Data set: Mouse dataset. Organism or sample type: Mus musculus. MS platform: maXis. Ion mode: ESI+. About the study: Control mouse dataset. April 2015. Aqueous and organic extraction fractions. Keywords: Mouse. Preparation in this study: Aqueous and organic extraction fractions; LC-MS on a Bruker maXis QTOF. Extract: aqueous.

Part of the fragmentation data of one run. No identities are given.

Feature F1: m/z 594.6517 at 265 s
#M/Z	I(rel)
110.0714	86
111.0768	26
120.0811	45
129.1018	74
130.0658	25
147.1101	36
155.0803	21
159.0903	38
164.1177	25
166.0601	47
173.0934	20
173.1298	20
201.1208	23
204.1346	25
209.1401	50
220.1055	24
223.1527	45
226.1548	24
237.1335	100
238.1347	26
240.1297	30
251.1507	20
258.1426	21
330.1601	25
350.2171	37
373.1947	22
390.2112	31
530.2474	20

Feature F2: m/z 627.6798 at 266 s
#M/Z	I(rel)
101.0700	54
110.0712	48
120.0817	100
129.1005	97
136.0778	60
141.1017	68
169.0949	44
171.1120	89
175.1172	53
181.0980	76
183.1459	72
185.0951	43
186.0842	45
186.1232	58
187.1060	57
187.1440	51
199.1802	58
200.1398	81
213.0868	52
215.1341	51
226.1168	98
227.1076	44
243.1337	47
294.1782	45
297.1533	45
325.1844	52
440.2455	44
604.0006	57

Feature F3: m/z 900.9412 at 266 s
#M/Z	I(rel)
101.0694	21
126.0593	26
159.0777	22
185.0878	26
197.1274	36
203.0982	33
229.1534	100
242.1108	53
251.1264	34
258.1051	26
260.1231	47
260.1567	22
272.1634	37
288.1280	24
301.0990	24
318.1645	57
345.2099	52
355.1964	24
373.2073	33
375.2050	21
405.2406	21
416.2264	21
429.1712	21
430.1488	23
454.2638	21
575.3112	21
644.2351	21
783.0944	34

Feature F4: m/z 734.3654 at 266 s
#M/Z	I(rel)
115.0858	37
120.0790	64
129.1010	83
136.0740	49
155.0805	40
156.0765	55
171.1169	38
183.1470	42
185.0912	41
186.0901	38
187.1087	37
201.1235	59
213.0854	36
215.1374	50
217.0785	36
227.1032	49
229.1194	44
257.1230	35
309.1210	38
327.1264	76
330.1592	42
345.1379	46
369.1656	37
372.1511	54
425.2444	37
498.2189	38
681.3522	100
682.3511	54

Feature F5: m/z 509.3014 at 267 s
#M/Z	I(rel)
101.0740	22
110.0708	54
120.0804	59
129.1023	100
136.0746	48
143.1192	75
159.0856	25
169.0967	34
171.1108	44
175.1182	29
181.1001	23
189.1578	37
197.1281	48
201.1218	67
211.1427	23
212.1066	28
215.1377	39
226.1546	26
229.1160	42
270.1809	25
284.1232	81
300.1506	35
331.0799	90
332.0855	33
333.0878	27
359.2632	36
397.2159	23
488.3059	53

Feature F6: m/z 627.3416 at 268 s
#M/Z	I(rel)
104.0541	27
110.0719	37
120.0817	98
129.1014	75
136.0744	33
141.1027	35
155.0816	28
169.0932	41
171.1095	30
175.1179	27
177.1007	69
183.1477	47
187.1068	29
187.1412	32
197.1305	44
199.1806	28
201.1260	44
205.0949	50
211.1434	40
213.0853	36
215.1363	27
231.1677	45
235.1082	35
262.1164	40
328.2226	81
381.1892	36
480.2550	45
624.0303	100

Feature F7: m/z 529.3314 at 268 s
#M/Z	I(rel)
110.0718	17
120.0799	11
129.1014	14
136.0751	7
141.1022	9
143.1137	8
155.1174	18
159.1186	7
167.0796	5
171.1115	11
173.1288	7
175.1184	5
183.1134	18
189.1226	8
199.1051	5
200.1375	100
201.1382	17
213.0860	7
217.0868	5
227.1020	5
228.1326	59
229.1360	8
244.1722	5
297.1914	6
302.2061	12
303.1093	6
312.1880	8
341.2180	11

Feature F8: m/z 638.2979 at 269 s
#M/Z	I(rel)
110.0692	9
114.0516	8
120.0809	100
129.1020	35
136.0752	15
147.1124	11
157.1312	11
159.0915	25
160.0923	9
173.1265	11
185.1261	8
185.1649	10
191.1178	10
199.1044	18
207.0676	8
212.0961	8
226.1186	9
226.1530	8
227.1017	21
235.1090	11
240.1328	9
251.1157	9
258.1459	10
259.1451	10
263.1020	19
272.1601	8
298.1548	9
530.2796	18

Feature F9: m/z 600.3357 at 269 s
#M/Z	I(rel)
110.0728	45
120.0810	51
129.1009	85
157.1325	99
159.0745	92
171.1120	55
173.1270	49
175.1191	42
183.1511	51
185.0903	42
185.1278	55
187.0690	76
201.1234	54
212.1014	75
215.1353	56
226.1520	53
227.1007	39
242.1488	100
243.1274	44
244.0923	60
244.1653	41
325.1865	39
327.1264	74
328.1176	37
342.1294	80
427.2301	46
455.2134	42
489.2607	43

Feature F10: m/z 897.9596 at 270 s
#M/Z	I(rel)
101.0667	12
129.0975	14
130.0878	12
136.0753	12
161.0920	14
183.1488	11
185.0896	13
185.1609	13
203.1013	20
229.1208	11
229.1548	100
230.1550	17
242.1137	54
244.0923	13
260.1233	25
270.1830	14
292.1305	26
325.1809	12
345.2124	30
353.1630	15
373.2097	31
472.2697	25
487.1963	12
543.2554	15
782.4114	14
783.0913	14
883.3405	16
897.9465	30

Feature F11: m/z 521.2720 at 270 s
#M/Z	I(rel)
110.0719	29
120.0795	63
129.1014	44
136.0777	30
143.1140	21
146.0628	17
147.1102	24
156.0762	25
159.0910	21
166.0860	19
167.0781	17
183.1123	21
185.0926	35
186.0936	18
187.1060	22
187.1453	23
191.0823	21
201.1240	40
213.0883	23
215.1380	22
235.1105	40
262.1198	19
271.0592	100
272.0617	36
283.1348	18
301.1853	32
429.2240	21
429.2806	20

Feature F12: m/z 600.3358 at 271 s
#M/Z	I(rel)
110.0718	44
115.0864	44
120.0815	69
129.1026	99
136.0742	50
155.0810	51
157.1319	91
159.0813	54
173.1268	79
183.1122	50
183.1482	53
185.0874	57
185.1280	100
187.0724	43
187.1412	41
197.1286	51
201.1224	66
211.1449	44
213.0843	50
226.1544	46
239.1048	38
242.1496	84
256.1298	41
342.1248	80
421.7333	41
427.2228	38
455.2129	39
473.2732	49
